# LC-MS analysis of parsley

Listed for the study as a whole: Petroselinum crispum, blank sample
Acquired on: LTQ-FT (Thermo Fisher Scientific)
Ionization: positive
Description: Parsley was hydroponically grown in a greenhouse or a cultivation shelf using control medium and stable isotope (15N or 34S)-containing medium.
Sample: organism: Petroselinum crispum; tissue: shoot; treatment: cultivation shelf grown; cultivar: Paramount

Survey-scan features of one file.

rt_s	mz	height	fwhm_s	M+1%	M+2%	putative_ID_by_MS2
2564	967.4224	6.0e4	113	-	-
2564	747.0929	4.2e4	111	-	-
2564	313.1641	3.6e4	272	-	-
2579	690.2386	2.0e7	47	38	10	C33H40NO15+
2579	861.4333	9.4e4	147	-	-
2579	964.8127	7.5e4	291	-	-
2579	862.4252	5.9e4	97	-	-
2579	789.7795	5.6e4	147	-	-
2579	425.2811	4.1e4	151	-	-
2597	537.3294	3.4e4	77	-	-
2610	720.2493	2.6e6	46	40	-	C34H42NO16+
2610	395.1910	5.1e5	79	-	-
2610	475.2172	1.6e5	111	-	-
2610	339.1058	1.5e5	149	-	-
2610	434.2007	1.2e5	46	-	-
2627	734.2282	1.9e6	64	40	10
2627	859.4195	8.8e4	111	-	-
2627	539.3415	7.5e4	147	-	-
2643	699.2630	1.8e5	69	-	-
2661	465.2325	5.9e5	54	-	-
2661	436.2182	1.2e5	82	-	-
2661	469.2650	3.2e4	100	-	-
2679	764.2382	3.4e5	54	-	-
2679	813.2088	3.0e5	86	-	-
2679	685.3992	1.1e5	70	-	-
2697	413.1076	2.4e6	47	-	-
2697	497.1138	3.4e5	103	-	-
2697	249.0600	2.4e5	79	-	-
2697	519.2126	9.2e4	254	-	-
2697	612.6476	8.7e4	126	-	-
2697	846.0715	4.4e4	115	-	-
2697	249.2060	3.1e4	89	-	-
2713	433.1704	5.6e5	61	-	-
2713	415.1590	1.1e5	89	-	-
2713	562.9514	9.2e4	79	-	-
2713	750.2040	7.7e4	273	-	-
2713	516.9751	6.7e4	159	-	-
2713	562.0731	6.1e4	299	-	-
2713	1120.6164	6.0e4	159	-	-
2726	565.1548	3.0e7	61	29	7	C26H29O14+
2726	1129.3039	6.7e6	45	-	-
2726	271.0600	9.7e5	79	-	-	C15H11O5+
2726	563.8334	4.4e4	113	-	-
2726	610.5656	4.1e4	176	-	-
2758	695.2922	6.0e5	105	-	-
2758	693.2770	1.9e5	46	-	-
2758	771.3997	1.2e5	73	-	-
2786	595.1655	1.5e7	55	30	7	C27H31O15+
2786	1189.3261	3.5e6	55	61	-
2786	301.0705	5.2e5	55	-	-
2786	417.1743	3.7e4	232	-	-
2786	183.0866	2.9e4	121	-	-
2786	518.4583	2.8e4	117	-	-
2786	966.1344	2.6e4	85	-	-
2802	635.2714	8.0e4	69	-	-
2802	857.4028	7.1e4	85	-	-
2843	677.2832	3.1e5	77	-	-
2843	693.2724	6.3e4	77	-	-
2853	469.2280	1.7e6	88	-	-
2868	651.1545	8.0e7	58	33	9	C29H31O17+
2868	271.0600	1.1e6	58	17	-
2868	962.2438	1.9e5	58	-	-
2868	964.8245	1.7e5	113	-	-
2868	843.0973	1.4e5	113	-	-
2868	677.0209	1.1e5	102	-	-
2868	614.7412	1.1e5	130	-	-
2868	747.0898	1.0e5	107	-	-
2868	675.7519	9.0e4	130	-	-
2868	1125.8820	8.7e4	101	-	-
2868	748.6412	8.1e4	130	-	-
2868	520.3391	5.8e4	143	-	-
2878	1301.3075	3.7e6	47	63	27
2878	959.6722	1.1e5	113	-	-
2878	561.1978	1.1e5	73	-	-
2878	1105.6636	6.9e4	91	-	-
2878	615.7948	5.3e4	188	-	-
2900	598.2282	1.5e7	52	35	8
2900	1331.3216	1.4e6	41	68	-
2913	681.0249	6.9e4	55	-	-
2913	681.4260	5.7e4	44	-	-
2930	681.1656	2.7e7	55	33	10
2930	1361.3269	2.2e6	44	69	33
2930	429.1389	2.2e6	31	19	-	C19H25O11+
2930	446.1653	1.6e6	31	18	-	C19H28NO11+
2930	1109.2986	1.3e6	31	-	-
2930	301.0705	4.7e5	44	13	-
2930	474.1982	2.5e5	31	-	-
2930	562.9523	1.3e5	130	-	-
2930	563.8364	8.6e4	66	-	-
2930	673.2260	5.1e4	160	-	-
2930	518.8383	4.8e4	146	-	-
2930	560.7563	4.7e4	56	-	-
2930	674.4860	3.5e4	200	-	-
2934	679.2973	1.9e7	66	-	-
2934	642.2183	3.6e6	42	37	9
2934	523.3472	2.3e5	91	-	-
2955	737.1557	9.6e6	46	35	10
2973	823.2286	1.2e6	56	-	-
2973	609.3469	1.4e5	45	-	-
2990	521.3323	1.8e5	60	-	-
2990	683.3843	1.7e5	77	-	-
3001	519.1127	1.5e7	60	28	-
3001	271.0600	5.4e5	60	15	-	C15H11O5+
3001	767.1664	5.4e5	53	37	-
3001	755.4061	1.1e5	77	-	-
3001	561.1970	5.5e4	397	-	-
3001	1105.6795	4.2e4	153	-	-
3016	614.2714	4.6e5	71	-	-
3016	425.0926	2.4e5	53	-	-
3016	598.2264	1.6e5	53	-	-
3016	1127.6276	3.5e4	136	-	-
3033	483.1344	2.7e5	88	-	-
3033	501.1446	2.1e5	79	-	-
3033	339.0917	2.0e5	60	-	-
3043	677.2812	2.0e6	62	40	-
3043	693.2768	2.5e5	88	-	-
3061	549.1237	5.4e6	79	27	7
3061	301.0704	2.3e5	79	-	-
3061	841.4095	7.5e4	67	-	-
3078	607.3317	7.2e4	62	-	-
3078	483.2447	5.5e4	153	-	-
3094	693.1656	3.8e5	65	-	-
3094	466.2646	3.3e5	100	-	-
3109	442.2643	8.3e5	65	-	-
3109	425.0925	3.1e5	100	-	-
3109	560.7586	2.0e4	83	-	-
3143	828.2051	3.2e5	53	36	-
3143	324.2068	4.8e4	397	-	-
3161	849.2431	3.5e5	53	-	-
3179	633.2532	6.6e4	110	-	-
3236	807.2327	5.1e6	71	-	-
3236	809.2401	6.2e5	53	-	-
3236	196.0165	2.3e4	181	-	-
3254	183.0862	8.2e4	1198	-	-
3254	199.0295	1.9e4	199	-	-
3272	661.2870	3.7e5	123	-	-
3272	675.2679	9.1e4	163	-	-
3272	677.2812	4.4e4	106	-	-
3290	618.3055	6.0e4	106	-	-
3308	951.3492	7.5e5	70	45	5
3308	673.2169	3.9e4	106	-	-
3342	831.2321	1.3e5	67	-	-
3357	617.1862	1.2e7	65	33	8
3357	453.1390	6.6e6	83	24	-	C21H25O11+
3357	471.1496	4.0e6	98	-	-
3357	634.2123	2.9e6	52	-	-
3357	1175.3234	1.5e6	65	-	-
3357	1127.6529	5.6e4	138	-	-
3357	682.1635	3.1e4	206	-	-
3376	517.7180	1.7e5	65	-	-
3376	962.2415	1.7e5	65	-	-
3376	562.9531	1.7e5	83	-	-
3376	750.2090	1.6e5	83	-	-
3376	490.1700	1.3e5	152	-	-
3376	614.7418	1.2e5	83	-	-
3376	748.6405	1.1e5	98	-	-
3376	677.0195	9.7e4	101	-	-
3376	519.2108	7.4e4	101	-	-
3389	559.1442	1.4e7	49	31	8
3389	1117.2790	1.4e7	49	60	23
3389	395.0968	1.1e7	49	19	4	C18H19O10+
3389	789.1862	5.8e6	49	-	-
3389	413.1076	4.2e6	49	20	-
3389	576.1708	3.0e6	68	32	8
3389	1134.3090	1.8e6	83	53	-
3389	436.1237	7.7e5	83	-	-
3389	597.1006	2.9e5	68	37	-
3389	581.1267	2.1e5	117	-	-
3389	586.1050	1.6e5	98	-	-
3389	560.3235	7.6e4	153	-	-
3389	520.3367	7.5e4	101	-	-
3389	675.7502	7.4e4	83	-	-
3389	518.8349	6.3e4	138	-	-
3406	474.1477	1.2e5	120	-	-
3425	833.2487	5.5e5	55	-	-
3425	835.2577	7.2e4	72	-	-
3425	565.1549	3.8e4	338	-	-
3461	653.1587	2.7e4	264	-	-
3461	224.0112	1.5e4	89	-	-
3478	309.0965	3.6e5	71	-	-
3496	735.2122	1.8e6	54	40	-
3514	617.1860	3.3e5	72	-	-
3514	634.2124	1.6e5	71	-	-
3514	453.1387	1.3e5	107	-	-	C21H25O11+
3514	677.2837	1.0e5	143	-	-
3514	610.5640	1.7e4	318	-	-
3532	682.1737	1.6e4	137	-	-
3550	559.1441	1.0e6	72	29	-
3550	576.1707	2.3e5	72	30	-
3550	643.2759	1.1e5	54	-	-
3550	654.0907	7.7e4	72	-	-
3586	1117.2796	8.7e4	137	62	-
3586	953.2359	3.9e4	82	-	-
3586	225.0967	3.1e4	507	-	-
3604	645.2910	6.7e6	46	40	-
3604	661.2871	1.7e5	137	-	-
3604	614.2689	1.1e5	100	-	-
3604	843.0948	3.6e4	363	-	-
3604	747.0910	2.9e4	302	-	-
3604	613.6939	1.6e4	121	-	-
3614	801.2586	1.0e5	64	-	-
3614	562.9527	3.3e4	82	-	-
3633	749.2300	5.7e4	64	-	-
3633	988.2858	2.9e4	121	-	-
3633	867.2316	1.8e4	100	-	-
3689	988.7853	3.3e4	193	-	-
3727	748.6431	1.6e4	229	-	-
3754	1112.1192	8.0e5	99	16	-
3754	1111.8698	6.1e5	119	117	-
3754	1112.6225	4.7e5	119	-	-
3754	1148.3930	3.7e5	119	-	-
3754	1148.6366	3.4e5	119	-	-
3754	1148.1532	3.3e5	119	-	-
3754	1111.6242	2.6e5	80	-	-
3754	1148.8793	2.5e5	163	-	-
3754	890.0979	1.1e5	80	-	-
3754	889.9005	9.7e4	99	-	-
3754	889.6971	9.5e4	123	-	-
3754	890.2964	9.2e4	80	-	-
3754	918.9138	7.3e4	99	-	-
3754	919.1143	5.9e4	143	-	-
3754	918.7101	4.9e4	119	-	-
3754	890.4962	4.5e4	80	-	-
3754	1124.1099	4.0e4	90	-	-
3754	989.0472	1.8e4	194	-	-
3779	481.1365	1.9e4	205	-	-
3779	563.8324	1.6e4	200	-	-
3806	659.2688	6.0e4	143	-	-
3806	994.5405	3.9e4	91	-	-
3826	1326.7103	1.9e5	91	-	-
3826	1326.3888	1.7e5	110	-	-
3826	1327.0441	1.6e5	110	-	-
3826	994.7852	8.4e4	91	81	-
3913	536.2669	1.8e5	60	-	-
3913	659.2701	1.7e5	79	31	-
3988	1124.1116	2.2e4	92	-	-
4003	187.0388	4.4e5	54	-	-
4003	614.2739	5.3e4	154	-	-
4003	750.2046	2.5e4	387	-	-
4003	359.2608	1.9e4	584	-	-
4044	1017.5849	9.5e4	116	-	-
4044	1018.0851	4.8e4	112	-	-
4061	217.0493	7.0e5	56	-	-	C12H9O4+
4061	1017.3320	8.9e4	116	80	-
4061	1017.0773	4.4e4	132	-	-
4080	968.1210	4.4e4	124	-	-
4080	979.5176	2.1e4	124	-	-
4100	967.9169	2.9e4	98	-	-
4141	962.2272	2.1e4	159	-	-
4159	613.6925	2.4e4	139	-	-
4159	518.8380	2.0e4	197	-	-
4159	921.4194	2.0e4	123	-	-
4159	762.4884	1.7e4	185	-	-
4185	485.2866	3.4e4	98	-	-
4203	291.1950	3.3e4	105	-	-	C18H27O3+
4239	747.0874	2.4e4	241	-	-
4239	1072.3473	1.7e4	105	-	-
4264	583.2546	1.7e5	88	-	-
4264	617.4199	5.0e4	116	-	-
4276	613.6849	2.4e4	142	-	-
4290	217.0492	4.1e6	63	12	-
4290	258.0757	5.2e5	63	-	-
4290	243.0523	5.2e5	63	-	-
4290	202.0258	4.2e5	63	-	-
4290	962.2565	7.8e4	99	-	-
4290	677.0216	6.9e4	88	-	-
4290	614.7410	6.6e4	136	-	-
4290	562.0728	6.5e4	106	-	-
4290	1127.6396	4.2e4	106	-	-
4363	249.2059	8.8e4	89	-	-
4375	612.6457	5.9e4	215	-	-
4375	748.6426	5.7e4	87	-	-
4390	253.0854	1.9e7	55	18	-	C16H13O3+
4390	562.9518	1.6e5	55	-	-
4390	517.7175	1.6e5	55	-	-
4390	962.2414	1.4e5	74	-	-
4390	614.7344	1.3e5	73	-	-
4390	560.3207	1.1e5	57	-	-
4390	519.2139	1.1e5	69	-	-
4390	561.1959	1.0e5	69	-	-
4390	677.0217	9.3e4	69	-	-
4390	481.1360	9.0e4	121	-	-
4390	518.8365	7.1e4	73	-	-
4401	843.1009	8.2e4	103	-	-
4401	563.8366	5.1e4	121	-	-
4401	565.1605	1.6e4	219	-	-
4432	615.4033	4.0e5	66	45	-
4432	1072.1037	2.1e4	65	-	-
4500	317.1015	2.3e6	46	-	-	C17H17O6+
4500	1105.6977	3.8e4	299	-	-
4509	287.0909	1.8e7	68	18	-
4509	203.0337	7.4e5	51	-	-	C11H7O4+
4509	328.1177	5.7e5	68	-	-
4509	750.1994	4.8e5	80	-	-
4509	244.0605	3.8e5	51	-	-
4509	614.7416	1.7e5	68	-	-
4509	562.9534	1.6e5	80	-	-
4509	962.2460	1.5e5	68	-	-
4509	967.4195	1.4e5	85	-	-
4509	519.2120	1.3e5	68	-	-
4509	517.7171	1.3e5	68	-	-
4509	560.3232	1.2e5	85	-	-
4509	675.7510	9.1e4	68	-	-
4509	561.1971	8.7e4	130	-	-
4509	748.6393	8.6e4	130	-	-
4509	481.1332	8.3e4	112	-	-
4509	518.8380	8.1e4	130	-	-
4509	518.0853	5.1e4	119	-	-
4529	1120.5974	7.4e4	130	-	-
4529	518.4609	5.0e4	114	-	-
4529	518.8447	4.7e4	127	-	-
4563	220.1693	1.7e6	46	-	-	C14H22NO+
4563	293.2107	6.0e4	81	-	-
4610	545.2507	1.0e5	63	30	-
4610	529.2765	1.0e5	63	-	-
4610	1072.0898	2.6e4	253	-	-
4703	599.4086	1.4e6	53	42	-
4703	341.2109	3.4e5	89	-	-
4703	1127.6389	2.2e4	124	-	-
4717	485.2870	8.3e4	111	23	-
4770	478.2923	2.4e6	49	27	-
4801	747.0881	3.8e4	226	-	-
4801	1124.1061	3.8e4	190	-	-
4801	610.5671	2.8e4	325	-	-
4818	374.2323	3.9e4	69	-	-
4870	381.2432	2.1e4	341	-	-
4887	520.3390	4.3e6	49	28	-
4905	341.2503	1.0e5	271	19	-	C20H37O2S+
4905	343.2661	7.0e4	67	28	-
4905	652.1566	5.5e4	85	-	-
4905	617.4209	5.3e4	83	-	-
4905	614.7414	4.3e4	238	-	-
4905	675.7524	4.3e4	238	-	-
4905	345.2819	4.0e4	83	-	-
4905	324.2068	3.6e4	404	-	-
4905	359.2611	3.4e4	236	-	-
4905	681.1665	2.7e4	101	-	-
4905	518.8369	1.8e4	222	-	-
4919	565.1567	1.8e4	134	-	-
4937	784.4272	6.4e4	65	-	-
4955	433.2579	1.9e6	47	27	-	C25H37O6+
4955	355.2266	7.1e5	65	-	-
4955	471.2142	3.9e5	47	29	-
4955	455.2403	3.6e5	47	-	-
4955	450.2848	3.0e5	82	25	-
4955	251.2005	2.1e5	47	-	-
4955	203.0336	7.4e4	79	-	-
4955	612.6452	4.1e4	326	-	-
4955	1127.6385	3.3e4	186	-	-
4955	1120.6103	3.2e4	150	-	-
4971	962.2351	3.3e4	137	-	-
4971	921.4250	3.2e4	137	-	-
4971	394.9057	2.4e4	359	-	-
4971	615.7936	2.3e4	101	-	-
4984	520.3390	6.2e6	64	28	5	C26H50NO7P [M+H]+
5038	293.2108	3.5e4	137	-	-
5056	449.2661	6.7e4	145	-	-	C22H42O7P+
5056	337.2734	3.6e4	125	-	-	C21H37O3+
5056	311.2215	2.7e4	143	-	-
5056	617.4171	2.4e4	91	-	-
5074	1071.8304	2.0e4	125	-	-
5092	680.4833	3.4e4	125	-	-
5147	248.2007	4.3e5	52	18	-
5147	675.7446	1.8e4	195	-	-
5163	481.3113	4.7e4	71	-	-
5163	747.0934	2.2e4	177	-	-
5199	735.3711	1.7e4	87	-	-
5212	271.0962	1.7e6	52	-	-	C16H15O4+
5212	203.0336	1.4e6	52	-	-	C11H7O4+
5212	244.0602	6.5e5	52	-	-
5212	293.2105	9.0e4	70	-	-	C18H29O3+
5212	517.7177	7.7e4	121	-	-
5212	843.0988	6.8e4	87	-	-
5212	562.0743	5.6e4	121	-	-
5212	962.2356	5.3e4	123	-	-
5212	519.2123	4.9e4	105	-	-
5212	612.6427	4.3e4	139	-	-
5212	959.6843	4.3e4	212	-	-
5212	826.5165	4.0e4	87	-	-
5212	610.5665	3.3e4	105	-	-
5231	677.0229	3.2e4	464	-	-
5231	633.4091	2.9e4	69	-	-
5231	748.6430	2.5e4	157	-	-
5251	381.2436	1.9e4	212	-	-
5268	279.2317	5.6e4	89	-	-	C18H31O2+
5268	1124.1212	2.1e4	212	-	-
5286	734.5077	3.0e4	105	-	-
5304	733.5178	5.4e4	88	-	-
5322	738.5164	3.0e4	213	-	-
5340	518.8365	1.6e4	336	-	-
5356	496.3395	3.8e6	88	27	5	C24H51NO7P+
5356	561.1975	3.5e4	252	-	-
5356	460.7286	2.1e4	88	-	-
5374	808.6228	1.1e5	70	51	-
5374	747.0912	2.5e4	108	-	-
5394	610.5701	1.8e4	126	-	-
5410	522.3549	3.2e5	74	30	-	C26H53NO7P+
5430	1124.1159	1.9e4	92	-	-
5466	295.2267	1.4e5	92	-	-
5466	277.2162	1.1e5	90	-	-
